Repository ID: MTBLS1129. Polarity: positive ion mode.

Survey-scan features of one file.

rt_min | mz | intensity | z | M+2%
1.17 | 128.951 | 1.6e4 | - | -
1.17 | 156.041 | 5.4e3 | - | -
1.17 | 220.023 | 4.6e3 | - | -
1.18 | 276.143 | 7.4e3 | - | -
1.18 | 195.963 | 3.9e3 | - | -
1.20 | 218.974 | 4.0e3 | - | -
1.21 | 236.073 | 2.2e4 | - | -
1.22 | 257.979 | 5.3e3 | - | -
1.22 | 272.933 | 4.4e3 | - | -
1.24 | 158.961 | 6.1e3 | - | -
1.24 | 231.633 | 4.6e3 | - | -
1.24 | 158.028 | 2.2e4 | - | -
1.25 | 136.062 | 1.8e4 | - | -
1.25 | 290.086 | 1.2e4 | 1 | -
1.26 | 231.907 | 4.1e3 | - | -
1.28 | 185.023 | 5.4e3 | - | -
1.30 | 218.151 | 1.1e4 | 1 | -
1.32 | 257.975 | 4.9e3 | 1 | -
1.35 | 257.979 | 5.1e3 | - | -
1.35 | 272.933 | 4.3e3 | - | -
1.36 | 236.070 | 2.4e4 | - | -
1.36 | 215.092 | 6.9e3 | - | -
1.36 | 231.910 | 3.9e3 | - | -
1.40 | 231.907 | 3.7e3 | - | -
1.46 | 269.086 | 4.7e3 | - | -
1.46 | 306.081 | 2.1e4 | - | -
1.46 | 284.099 | 1.3e4 | 1 | -
1.46 | 371.051 | 7.6e3 | 1 | -
1.46 | 322.054 | 6.4e3 | - | -
1.46 | 135.031 | 4.2e3 | - | -
1.47 | 353.041 | 1.9e4 | 1 | -
1.47 | 159.027 | 1.1e4 | - | -
1.47 | 574.161 | 7.5e3 | 1 | 6
1.47 | 119.035 | 5.4e3 | - | -
1.48 | 220.999 | 1.4e4 | - | -
1.50 | 375.186 | 4.6e3 | - | -
1.52 | 88.953 | 2.1e4 | - | -
1.52 | 141.002 | 2.0e4 | - | -
1.52 | 77.038 | 1.3e4 | - | -
1.52 | 318.879 | 1.0e4 | - | -
1.52 | 448.840 | 9.9e3 | - | -
1.52 | 88.023 | 9.8e3 | - | -
1.52 | 188.919 | 8.2e3 | - | -
1.52 | 220.874 | 6.8e3 | - | -
1.52 | 280.097 | 5.9e3 | - | -
1.52 | 382.074 | 5.6e3 | - | -
1.52 | 368.848 | 5.2e3 | - | -
1.52 | 100.111 | 4.8e3 | - | -
1.53 | 110.008 | 2.3e4 | 1 | -
1.53 | 316.052 | 5.6e3 | - | -
1.56 | 218.974 | 3.8e3 | - | -
1.57 | 231.907 | 3.9e3 | - | -
1.58 | 236.070 | 2.4e4 | - | -
1.58 | 257.975 | 5.0e3 | - | -
1.59 | 232.927 | 5.1e3 | - | -
1.59 | 126.989 | 3.8e3 | - | -
1.62 | 195.963 | 3.7e3 | - | -
1.63 | 306.166 | 7.2e3 | 1 | -
1.66 | 279.096 | 4.5e3 | - | -
1.68 | 231.910 | 4.1e3 | - | -
1.70 | 257.979 | 5.9e3 | - | -
1.70 | 236.073 | 2.3e4 | - | -
1.71 | 231.907 | 4.1e3 | - | -
1.72 | 220.023 | 6.1e3 | - | -
1.72 | 203.034 | 7.8e3 | - | -
1.72 | 272.933 | 4.8e3 | - | -
1.73 | 257.975 | 5.9e3 | - | -
1.74 | 273.955 | 1.3e4 | - | -
1.74 | 118.123 | 7.7e3 | 1 | -
1.74 | 187.055 | 4.8e3 | - | -
1.74 | 162.008 | 3.7e3 | - | -
1.75 | 128.019 | 1.9e4 | - | -
1.75 | 159.968 | 8.5e3 | - | -
1.76 | 160.987 | 1.1e4 | - | -
1.76 | 290.944 | 7.5e3 | - | -
1.76 | 79.018 | 5.8e3 | - | -
1.76 | 293.072 | 4.0e3 | - | -
1.77 | 257.979 | 6.3e3 | - | -
1.77 | 275.073 | 5.2e3 | - | -
1.78 | 134.117 | 9.9e3 | - | -
1.78 | 231.910 | 3.8e3 | - | -
1.82 | 417.202 | 6.3e3 | 1 | -
1.82 | 302.177 | 4.2e3 | 2 | -
1.83 | 231.907 | 3.8e3 | - | -
1.83 | 239.969 | 3.7e3 | - | -
1.85 | 167.012 | 9.7e3 | - | -
1.85 | 185.022 | 6.6e3 | - | -
1.85 | 351.165 | 1.5e4 | 2 | -
1.86 | 370.138 | 4.6e3 | 2 | -
1.86 | 349.712 | 4.4e3 | 2 | -
1.87 | 327.060 | 1.1e4 | 2 | -
1.87 | 630.082 | 9.5e3 | 1 | -
1.87 | 334.518 | 5.2e3 | - | -
1.87 | 280.674 | 4.8e3 | - | -
1.87 | 358.209 | 3.9e3 | - | -
1.87 | 668.028 | 3.8e3 | - | -
1.87 | 320.656 | 2.7e4 | 2 | -
1.87 | 346.034 | 1.4e4 | 2 | -
1.87 | 355.039 | 1.2e4 | 2 | -
1.87 | 112.050 | 1.0e4 | - | -
1.87 | 542.070 | 1.0e4 | 1 | -
1.87 | 136.062 | 8.4e3 | - | -
1.87 | 653.112 | 7.3e3 | - | -
1.87 | 339.630 | 5.8e3 | - | -
1.87 | 541.234 | 3.9e3 | - | -
1.87 | 388.009 | 3.8e3 | 2 | -
1.88 | 556.002 | 3.7e3 | - | -
1.88 | 354.030 | 1.2e4 | 2 | -
1.88 | 669.106 | 1.0e4 | 1 | 8
1.88 | 550.117 | 6.8e3 | 1 | -
1.88 | 266.661 | 4.6e3 | - | -
1.88 | 294.536 | 4.0e3 | - | -
1.88 | 378.214 | 3.9e3 | 3 | -
1.89 | 479.580 | 6.5e3 | - | -
1.89 | 303.166 | 5.5e3 | - | -
1.89 | 716.390 | 9.0e3 | 1 | -
1.89 | 738.376 | 6.5e3 | 1 | -
1.89 | 358.702 | 4.6e3 | 2 | -
1.90 | 333.178 | 1.5e4 | - | -
1.90 | 263.071 | 1.2e4 | - | -
1.90 | 120.337 | 3.2e4 | - | -
1.90 | 91.054 | 1.7e4 | 1 | -
1.90 | 119.073 | 1.5e4 | - | -
1.90 | 267.029 | 1.3e4 | - | -
1.90 | 131.049 | 1.2e4 | - | -
1.90 | 93.070 | 9.4e3 | - | -
1.90 | 333.990 | 9.1e3 | - | -
1.90 | 188.068 | 8.4e3 | 1 | -
1.90 | 77.038 | 8.4e3 | - | -
1.90 | 302.002 | 8.1e3 | - | -
1.90 | 204.034 | 8.0e3 | - | -
1.90 | 120.870 | 6.0e3 | - | -
1.90 | 245.061 | 5.5e3 | - | -
1.90 | 654.094 | 5.5e3 | 1 | -
1.90 | 117.057 | 5.4e3 | - | -
1.90 | 534.189 | 3.9e3 | - | -
1.90 | 272.021 | 3.7e3 | - | -
1.91 | 149.059 | 2.7e4 | 1 | -
1.91 | 369.110 | 2.7e4 | 1 | -
1.91 | 102.046 | 1.9e4 | - | -
1.91 | 333.994 | 9.0e3 | 1 | -
1.91 | 234.059 | 7.0e3 | - | -
1.91 | 453.066 | 5.2e3 | 1 | -
1.91 | 391.094 | 4.8e3 | - | -
1.92 | 304.160 | 4.7e3 | - | -
1.92 | 488.284 | 4.1e3 | 1 | -
1.92 | 458.571 | 3.6e3 | - | -
1.92 | 281.113 | 9.2e3 | - | -
1.92 | 279.096 | 7.0e3 | - | -
1.92 | 439.597 | 6.1e3 | - | -
1.93 | 152.056 | 1.9e4 | - | -
1.93 | 306.051 | 1.1e4 | 2 | -
1.93 | 589.140 | 1.0e4 | 1 | -
1.93 | 573.144 | 7.6e3 | 1 | -
1.93 | 314.048 | 4.7e3 | 2 | -
1.93 | 476.036 | 4.1e3 | - | -
1.93 | 336.069 | 1.3e4 | 1 | -
1.93 | 367.150 | 1.1e4 | - | -
1.93 | 462.099 | 6.4e3 | - | -
1.94 | 440.090 | 4.1e3 | - | -
1.94 | 463.754 | 3.7e3 | 2 | -
1.95 | 593.302 | 7.4e3 | 1 | -
1.95 | 309.510 | 7.0e3 | 3 | -
1.96 | 364.704 | 4.3e3 | - | -
1.96 | 355.938 | 1.4e4 | 2 | -
1.96 | 474.248 | 9.3e3 | 3 | -
1.96 | 356.190 | 8.8e3 | - | -
1.96 | 240.102 | 7.3e3 | - | -
1.96 | 257.975 | 4.6e3 | - | -
1.96 | 398.214 | 3.7e3 | 3 | -
1.97 | 342.166 | 6.0e3 | - | -
1.97 | 574.127 | 1.4e4 | 1 | -
1.97 | 488.233 | 1.4e4 | 1 | -
1.97 | 306.542 | 7.0e3 | 2 | -
1.97 | 346.964 | 4.2e3 | 2 | -
1.97 | 263.596 | 4.1e3 | - | -
1.98 | 305.087 | 1.1e4 | 1 | -
1.98 | 552.738 | 1.0e4 | 2 | -
1.98 | 310.129 | 7.3e3 | 1 | -
1.98 | 530.754 | 5.1e3 | 2 | -
1.98 | 335.513 | 4.0e3 | 3 | -
1.98 | 541.748 | 3.9e3 | 2 | -
1.98 | 563.726 | 3.8e3 | 2 | -
1.98 | 430.205 | 5.4e3 | - | -
1.98 | 443.726 | 4.6e3 | - | -
1.98 | 404.213 | 4.5e3 | - | -
1.98 | 328.139 | 3.9e3 | - | -
1.99 | 408.222 | 1.2e4 | 2 | -
1.99 | 465.705 | 7.9e3 | 2 | -
1.99 | 509.219 | 7.4e3 | 2 | -
1.99 | 487.240 | 5.6e3 | - | -
1.99 | 154.990 | 5.3e3 | - | -
1.99 | 265.080 | 4.5e3 | - | -
1.99 | 239.966 | 4.2e3 | - | -
2.00 | 221.093 | 5.3e3 | - | -
2.01 | 364.874 | 1.9e4 | 3 | -
2.01 | 365.541 | 3.8e3 | - | -
2.01 | 398.207 | 3.6e3 | - | -
2.01 | 546.805 | 3.6e3 | 2 | -
2.02 | 88.953 | 1.8e4 | - | -
2.02 | 198.941 | 1.1e4 | - | -
2.02 | 231.910 | 7.7e3 | - | -
2.02 | 141.000 | 6.8e3 | - | -
2.02 | 280.100 | 6.7e3 | - | -
2.02 | 77.039 | 6.3e3 | - | -
2.02 | 100.113 | 6.0e3 | - | -
2.02 | 167.012 | 1.6e4 | - | -
2.02 | 300.143 | 1.0e4 | 2 | -
2.02 | 319.117 | 5.8e3 | - | -
2.03 | 285.152 | 6.7e3 | - | -
2.03 | 257.975 | 4.5e3 | - | -
2.04 | 430.229 | 2.1e4 | 1 | -
2.04 | 334.650 | 1.5e4 | 2 | -
2.04 | 630.344 | 1.2e4 | 1 | 8
2.04 | 446.198 | 1.0e4 | 2 | -
2.04 | 297.802 | 7.5e3 | - | -
2.04 | 517.260 | 7.3e3 | 1 | -
2.04 | 201.123 | 5.5e3 | - | -
2.04 | 329.675 | 4.0e3 | - | -
2.04 | 407.687 | 2.7e4 | 2 | -
2.04 | 426.661 | 8.5e3 | - | -
2.04 | 352.197 | 4.5e3 | - | -
2.05 | 202.013 | 3.7e3 | - | -
2.05 | 472.238 | 5.8e3 | 1 | -
2.06 | 390.212 | 2.1e4 | 1 | -
2.06 | 170.060 | 7.8e3 | - | -
2.06 | 214.583 | 5.7e3 | - | -
2.06 | 195.610 | 4.2e3 | - | -
2.06 | 431.549 | 5.5e3 | 3 | -
2.07 | 358.696 | 1.4e4 | 2 | -
2.07 | 446.905 | 4.1e3 | - | -
2.07 | 295.128 | 1.1e4 | - | -
2.07 | 176.554 | 4.2e3 | - | -
2.08 | 279.092 | 6.4e3 | - | -
2.08 | 239.969 | 4.8e3 | - | -
2.08 | 360.206 | 4.2e3 | - | -
2.09 | 405.160 | 1.4e4 | 1 | -
2.09 | 361.170 | 5.6e3 | - | -
2.09 | 218.974 | 4.0e3 | - | -
2.09 | 139.018 | 7.7e3 | - | -
2.09 | 340.072 | 4.8e3 | - | -
2.10 | 302.192 | 3.8e3 | - | -
2.10 | 439.182 | 3.6e3 | - | -
2.11 | 481.245 | 2.0e4 | 2 | -
2.11 | 220.117 | 1.0e4 | - | -
2.11 | 448.239 | 6.0e3 | - | -
2.11 | 333.816 | 4.4e3 | 3 | -
2.11 | 233.077 | 4.1e3 | - | -
2.11 | 203.139 | 3.9e3 | - | -
2.11 | 500.218 | 3.8e3 | 2 | -
2.11 | 416.287 | 6.2e3 | - | -
2.11 | 195.122 | 4.8e3 | - | -
2.12 | 126.989 | 4.0e3 | - | -
2.12 | 257.979 | 4.9e3 | - | -
2.12 | 231.907 | 3.8e3 | - | -
2.13 | 382.163 | 6.2e3 | - | -
2.13 | 272.933 | 5.2e3 | - | -
2.13 | 236.073 | 5.4e3 | - | -
2.13 | 334.113 | 3.6e3 | - | -
2.14 | 384.116 | 2.9e4 | 1 | -
2.15 | 252.074 | 4.7e3 | - | -
2.15 | 271.629 | 4.1e3 | - | -
2.15 | 407.216 | 3.1e4 | 2 | -
2.15 | 360.498 | 2.9e4 | 3 | -
2.15 | 247.128 | 1.9e4 | - | -
2.15 | 540.244 | 1.4e4 | 2 | -
2.15 | 461.251 | 1.3e4 | 1 | -
2.15 | 390.214 | 1.0e4 | - | -
2.15 | 406.201 | 8.8e3 | 2 | -
2.15 | 201.123 | 8.1e3 | - | -
2.15 | 250.103 | 6.4e3 | - | -
2.15 | 373.147 | 5.7e3 | 3 | -
2.15 | 258.182 | 5.1e3 | - | -
2.15 | 559.217 | 4.9e3 | 2 | -
2.15 | 341.844 | 4.4e3 | 3 | -
2.15 | 424.192 | 4.2e3 | 2 | -
2.15 | 204.133 | 4.0e3 | - | -
2.15 | 463.756 | 4.0e3 | - | -
2.16 | 363.657 | 8.1e3 | 2 | -
2.16 | 488.283 | 7.7e3 | 1 | -
2.16 | 242.776 | 6.0e3 | - | -
2.16 | 231.630 | 4.1e3 | - | -
2.16 | 307.503 | 3.8e3 | - | -
2.17 | 267.169 | 8.1e3 | - | -
2.17 | 333.215 | 4.8e3 | - | -
2.17 | 506.461 | 4.3e3 | - | -
2.17 | 489.279 | 4.0e3 | 2 | -
2.17 | 533.330 | 3.9e3 | - | -
2.18 | 366.209 | 1.4e4 | 3 | -
2.18 | 218.151 | 5.4e3 | 1 | -
2.18 | 548.809 | 4.0e3 | - | -
2.18 | 430.698 | 6.9e3 | 2 | -
2.18 | 118.123 | 4.5e3 | - | -
2.19 | 239.966 | 4.6e3 | - | -
2.20 | 218.034 | 4.9e3 | - | -
2.20 | 107.541 | 4.7e3 | - | -
2.20 | 207.112 | 4.7e3 | - | -
2.20 | 201.044 | 2.0e4 | - | -
2.20 | 98.536 | 8.8e3 | - | -
2.20 | 89.531 | 6.9e3 | - | -
2.21 | 332.527 | 1.6e4 | 3 | -
2.21 | 324.701 | 5.8e3 | - | -
2.21 | 384.557 | 5.3e3 | 3 | -
2.21 | 498.288 | 4.6e3 | 2 | -
2.21 | 253.128 | 9.0e3 | - | -
2.21 | 516.763 | 7.7e3 | 1 | -
2.21 | 543.275 | 5.2e3 | - | -
2.22 | 200.604 | 1.0e4 | - | -
2.22 | 203.066 | 9.7e3 | - | -
2.22 | 120.080 | 9.1e3 | - | -
2.22 | 400.198 | 8.6e3 | 1 | -
2.22 | 421.161 | 7.5e3 | 2 | -
2.22 | 132.102 | 5.3e3 | - | -
2.22 | 186.556 | 5.0e3 | - | -
2.22 | 195.564 | 4.6e3 | - | -
2.22 | 235.119 | 3.6e3 | - | -
2.22 | 593.328 | 2.0e4 | 1 | -
2.22 | 417.244 | 1.7e4 | 1 | 11
2.22 | 316.145 | 1.4e4 | - | -
2.22 | 637.290 | 5.2e3 | - | -
2.22 | 316.643 | 4.1e3 | - | -
2.22 | 321.625 | 3.7e3 | - | -
2.22 | 447.258 | 3.7e3 | - | -
2.23 | 392.170 | 1.4e4 | 2 | -
2.23 | 403.158 | 1.2e4 | 2 | -
2.23 | 429.246 | 7.2e3 | 3 | -
2.23 | 345.211 | 5.3e3 | 2 | -
2.23 | 745.385 | 5.2e3 | 1 | -
2.23 | 615.309 | 5.1e3 | 1 | -
2.23 | 411.145 | 4.6e3 | 2 | -
2.23 | 375.179 | 4.1e3 | - | -
2.23 | 452.143 | 4.0e3 | 2 | -
2.23 | 488.284 | 3.8e3 | - | -
2.23 | 259.107 | 3.6e3 | - | -
2.23 | 472.757 | 2.7e4 | 2 | -
2.23 | 213.160 | 2.7e4 | - | -
2.23 | 430.230 | 2.2e4 | 1 | -
2.23 | 376.196 | 1.8e4 | 2 | -
2.23 | 403.163 | 1.3e4 | 2 | -
2.23 | 334.650 | 1.2e4 | - | -
2.23 | 388.153 | 1.2e4 | 2 | -
2.23 | 395.173 | 1.1e4 | 2 | -
2.23 | 767.359 | 1.1e4 | 1 | -
2.23 | 185.165 | 1.0e4 | 1 | -
2.23 | 751.392 | 8.1e3 | 1 | -
2.23 | 413.197 | 5.5e3 | - | -
2.23 | 269.109 | 5.3e3 | 3 | -
2.23 | 377.193 | 5.1e3 | - | -
2.23 | 517.494 | 4.0e3 | - | -
2.23 | 491.729 | 3.8e3 | 2 | -
2.23 | 391.667 | 3.7e3 | - | -
2.24 | 419.212 | 5.3e3 | - | -
2.24 | 257.125 | 4.5e3 | - | -
2.24 | 546.788 | 2.0e4 | 2 | -
2.24 | 404.548 | 2.0e4 | 3 | -
2.24 | 530.738 | 5.8e3 | 2 | -
2.24 | 625.291 | 5.5e3 | 2 | -
2.24 | 485.358 | 3.6e3 | - | -
2.25 | 417.196 | 1.6e4 | 3 | -
2.25 | 398.543 | 6.1e3 | 3 | -
2.25 | 424.698 | 4.7e3 | - | -
2.25 | 429.846 | 3.8e3 | - | -
2.25 | 617.807 | 3.6e3 | 2 | -
2.26 | 331.068 | 2.4e4 | 1 | -
2.26 | 244.050 | 1.7e4 | - | -
2.26 | 210.062 | 1.4e4 | - | -
2.26 | 203.023 | 8.7e3 | - | -
2.26 | 208.027 | 7.0e3 | - | -
2.26 | 166.039 | 5.8e3 | - | -
2.26 | 113.524 | 5.6e3 | - | -
2.26 | 369.017 | 5.1e3 | - | -
2.26 | 268.965 | 4.9e3 | - | -
2.26 | 309.990 | 4.6e3 | - | -
2.26 | 169.046 | 4.6e3 | - | -
2.26 | 554.270 | 4.5e3 | - | -
2.26 | 314.971 | 4.3e3 | - | -
2.26 | 122.528 | 4.3e3 | - | -
2.26 | 315.093 | 3.8e3 | - | -
2.26 | 515.779 | 3.6e3 | - | -
2.26 | 586.340 | 2.8e4 | 2 | -
2.26 | 403.879 | 1.2e4 | 3 | -
2.26 | 266.648 | 1.2e4 | - | -
2.26 | 480.260 | 1.1e4 | 2 | -
2.26 | 532.285 | 9.7e3 | - | -
2.26 | 466.217 | 8.0e3 | 2 | -
2.26 | 536.802 | 7.6e3 | 2 | -
2.26 | 242.008 | 7.2e3 | - | -
2.26 | 305.670 | 6.5e3 | 2 | -
2.26 | 390.213 | 6.2e3 | - | -
2.26 | 285.622 | 5.3e3 | - | -
2.26 | 605.307 | 5.1e3 | 2 | -
2.26 | 461.236 | 4.8e3 | - | -
2.27 | 368.214 | 2.3e4 | 2 | -
2.27 | 229.155 | 8.5e3 | - | -
2.27 | 387.189 | 6.7e3 | 2 | -
2.27 | 735.423 | 4.7e3 | - | -
2.27 | 258.462 | 3.7e3 | - | -
2.27 | 330.825 | 6.4e3 | - | -
2.27 | 487.325 | 5.3e3 | - | -
2.27 | 451.266 | 4.1e3 | - | -
